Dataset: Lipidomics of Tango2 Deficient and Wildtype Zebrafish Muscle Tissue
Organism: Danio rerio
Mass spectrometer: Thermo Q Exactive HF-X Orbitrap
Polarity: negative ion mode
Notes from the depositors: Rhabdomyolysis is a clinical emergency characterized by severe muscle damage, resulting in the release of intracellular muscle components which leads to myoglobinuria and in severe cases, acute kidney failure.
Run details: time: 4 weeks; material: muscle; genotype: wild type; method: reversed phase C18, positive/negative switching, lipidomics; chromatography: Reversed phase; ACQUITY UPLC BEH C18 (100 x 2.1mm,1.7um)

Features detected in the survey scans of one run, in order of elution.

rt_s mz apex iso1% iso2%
666 717.5935 2.0e6 - -
666 1584.1280 1.6e6 - -
667 1551.1628 6.7e6 - -
667 802.5721 4.9e6 42 -
667 850.5620 4.8e6 - -
667 704.5254 4.6e6 51 -
667 738.5471 3.2e6 40 -
667 758.5377 3.0e6 - -
667 873.6731 2.6e6 - -
667 909.5525 9.0e5 - -
668 850.6429 1.7e6 - -
668 814.6489 1.6e6 - -
668 761.5204 1.4e6 - -
668 1496.1437 1.2e6 - -
668 916.6030 1.2e6 - -
669 866.6300 6.6e6 38 -
669 1566.1616 6.5e6 - -
669 1570.1197 6.4e6 89 52
669 872.6207 5.2e6 57 24
669 1553.1426 4.2e6 - -
669 789.6138 4.0e6 - -
669 780.5965 3.9e6 43 -
669 1522.1633 3.9e6 73 -
669 729.5927 3.6e6 - -
669 877.5824 2.4e6 - -
669 465.4320 1.9e6 - -
669 466.3307 1.4e6 - -
669 1532.1364 7.9e5 - -
671 1512.1394 3.6e6 102 -
671 1656.1972 2.2e6 75 -
671 329.2486 2.0e6 - -
671 1654.1912 2.0e6 - -
671 1527.1360 1.6e6 - -
671 792.9705 1.4e6 - -
671 845.5714 1.4e6 - -
671 703.6631 1.3e6 - -
671 748.5003 1.3e6 - -
671 854.6347 1.2e6 - -
671 1615.2027 1.2e6 - -
671 814.5995 8.1e5 - -
